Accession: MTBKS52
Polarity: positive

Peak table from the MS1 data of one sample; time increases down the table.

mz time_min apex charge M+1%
112.519 13.32 3.2e1 - -
604.216 13.32 1.7e1 - -
113.015 13.33 3.0e1 - -
158.966 13.33 3.0e1 - -
184.994 13.34 6.3e1 - -
141.960 13.34 4.2e1 - -
473.266 13.34 2.7e1 - -
495.156 13.34 6.9e0 - -
172.993 13.34 5.1e0 - -
494.179 13.35 1.1e1 - -
658.475 13.35 6.1e0 - -
491.161 13.36 4.8e1 - -
117.962 13.36 1.8e1 - -
141.987 13.37 4.7e1 - -
530.166 13.37 2.6e1 - -
256.924 13.37 2.1e1 - -
531.271 13.38 8.4e1 - -
100.508 13.39 5.2e1 - -
531.388 13.39 2.8e1 - -
178.997 13.39 1.7e1 - -
139.990 13.40 9.0e1 - -
263.242 13.40 6.4e1 - -
944.529 13.40 1.1e1 - -
589.125 13.40 5.1e0 - -
943.545 13.40 2.5e1 - -
126.975 13.40 1.5e1 - -
509.290 13.43 4.8e1 - -
115.970 13.43 3.8e1 - -
113.018 13.43 3.5e1 - -
112.514 13.43 2.3e1 - -
158.961 13.43 2.1e1 - -
575.401 13.43 1.3e1 - -
455.210 13.43 7.1e0 - -
869.494 13.44 5.2e1 - -
149.029 13.44 9.1e0 - -
108.960 13.45 1.1e1 - -
474.259 13.45 1.3e1 - -
101.007 13.45 1.3e1 - -
409.084 13.45 1.0e1 - -
263.243 13.46 8.2e1 - -
435.265 13.47 1.1e2 - -
112.518 13.47 3.1e1 - -
114.077 13.47 1.0e1 - -
139.993 13.48 9.3e1 - -
443.339 13.48 5.4e1 - -
487.363 13.48 4.7e1 - -
141.966 13.48 4.3e1 - -
591.089 13.48 2.5e1 - -
339.272 13.48 2.5e1 - -
465.411 13.48 1.6e1 - -
167.990 13.48 8.1e0 - -
492.178 13.49 2.6e1 - -
482.403 13.49 2.6e1 - -
149.987 13.49 1.0e1 - -
493.173 13.51 5.2e1 - -
140.999 13.51 4.9e1 - -
616.570 13.51 1.0e1 - -
562.558 13.51 8.1e0 - -
628.573 13.51 1.0e1 - -
125.969 13.52 1.1e1 - -
114.018 13.52 9.6e0 - -
527.431 13.52 5.1e0 - -
891.491 13.53 1.6e1 - -
422.374 13.53 9.9e0 - -
243.887 13.54 2.2e1 - -
140.958 13.54 1.7e1 - -
108.960 13.55 1.2e1 - -
102.510 13.56 7.1e0 - -
143.967 13.56 5.8e1 - -
100.950 13.56 6.1e0 - -
554.544 13.57 1.4e1 - -
126.964 13.57 6.5e0 - -
594.585 13.59 1.2e1 - -
174.960 13.59 4.1e0 - -
165.993 13.60 3.1e1 - -
452.392 13.60 9.2e0 - -
113.018 13.61 3.8e1 - -
128.957 13.61 1.7e1 - -
155.975 13.61 1.2e1 - -
138.973 13.62 1.9e1 - -
241.895 13.63 2.5e1 - -
186.981 13.64 4.3e1 - -
399.305 13.64 3.1e1 - -
566.563 13.64 1.6e1 - -
538.538 13.65 1.6e1 - -
592.584 13.65 1.2e1 - -
143.966 13.66 6.8e1 - -
488.403 13.66 1.7e1 - -
377.332 13.66 1.1e1 - -
110.021 13.67 3.0e1 - -
100.012 13.67 2.3e1 - -
128.949 13.67 1.0e1 - -
115.967 13.67 3.5e1 - -
158.969 13.67 3.1e1 - -
438.390 13.67 1.8e1 - -
630.592 13.67 8.1e0 - -
112.521 13.68 3.6e1 - -
593.075 13.68 7.1e0 - -
182.967 13.69 6.4e1 - -
165.990 13.69 2.3e1 - -
646.638 13.69 6.1e0 - -
158.960 13.70 2.2e1 - -
457.242 13.71 8.7e1 - -
182.972 13.72 8.3e1 - -
284.913 13.72 1.7e1 - -
606.600 13.72 1.6e1 - -
130.971 13.72 6.1e0 - -
100.009 13.73 1.8e1 - -
278.225 13.73 6.1e0 - -
110.977 13.74 9.0e0 - -
110.017 13.75 3.4e1 - -
167.993 13.75 1.0e1 - -
517.390 13.76 2.4e1 - -
100.016 13.76 2.4e1 - -
143.001 13.77 2.1e1 - -
139.992 13.78 1.1e2 - -
145.961 13.78 2.9e1 - -
439.418 13.78 9.6e0 - -
223.994 13.78 6.1e1 - -
556.447 13.78 1.9e1 - -
450.403 13.79 1.7e1 - -
478.439 13.79 1.3e1 - -
476.428 13.79 1.2e1 - -
524.366 13.80 6.0e1 - -
479.217 13.80 1.3e1 - -
241.890 13.81 2.9e1 - -
457.243 13.82 6.2e1 - -
579.606 13.82 7.1e0 - -
113.015 13.83 3.9e1 - -
442.445 13.83 9.1e0 - -
487.362 13.84 2.4e1 - -
245.890 13.84 1.7e1 - -
417.247 13.85 5.9e1 - -
115.957 13.85 2.2e1 - -
394.361 13.85 1.5e1 - -
182.971 13.86 7.8e1 - -
145.957 13.86 2.7e1 - -
464.429 13.87 1.6e1 - -
108.022 13.87 6.1e0 - -
476.416 13.88 1.1e1 - -
313.904 13.88 1.0e1 - -
619.426 13.88 9.1e0 - -
113.018 13.89 4.0e1 - -
290.622 13.89 2.8e1 - -
339.307 13.89 1.0e1 - -
385.295 13.89 5.9e1 - -
302.983 13.90 5.7e1 - -
493.210 13.90 1.3e1 - -
614.560 13.91 2.1e1 - -
435.243 13.92 2.9e1 - -
543.218 13.92 1.7e1 - -
302.990 13.93 7.1e1 - -
186.984 13.94 3.6e1 - -
609.183 13.94 9.2e0 - -
264.233 13.94 8.7e0 - -
541.194 13.94 8.0e1 - -
110.016 13.94 2.2e1 - -
137.985 13.94 9.1e0 - -
101.071 13.95 2.6e1 - -
101.508 13.96 1.2e1 - -
624.615 13.96 9.1e0 - -
101.006 13.96 9.0e0 - -
537.205 13.97 5.1e1 - -
100.015 13.97 1.9e1 - -
468.451 13.97 1.6e1 - -
108.966 13.97 8.1e0 - -
182.965 13.98 7.1e1 - -
137.962 13.98 2.1e1 - -
454.426 13.98 1.4e1 - -
578.202 13.99 7.2e1 - -
223.992 13.99 5.9e1 - -
576.419 13.99 7.6e0 - -
452.417 14.00 2.0e1 - -
574.527 14.00 1.6e1 - -
1022.523 14.00 1.4e1 - -
457.241 14.00 5.4e1 - -
271.106 14.01 3.2e1 - -
138.979 14.01 1.8e1 - -
284.921 14.01 1.5e1 - -
302.982 14.02 8.2e1 - -
619.474 14.02 2.1e1 - -
966.561 14.03 3.7e1 - -
1022.463 14.03 1.2e1 - -
337.278 14.04 1.1e2 - -
140.994 14.04 4.2e1 - -
101.072 14.04 2.8e1 - -
113.960 14.04 1.7e1 - -
114.080 14.04 1.2e1 - -
143.967 14.05 6.7e1 - -
270.104 14.05 6.0e1 - -
565.206 14.05 1.3e1 - -
646.633 14.05 1.1e1 - -
466.273 14.06 7.6e1 - -
507.272 14.06 2.7e1 - -
300.969 14.06 1.9e1 - -
399.306 14.07 2.3e1 - -
113.968 14.07 1.8e1 - -
144.986 14.07 1.8e1 - -
457.232 14.08 6.1e1 - -
537.203 14.08 5.0e1 - -
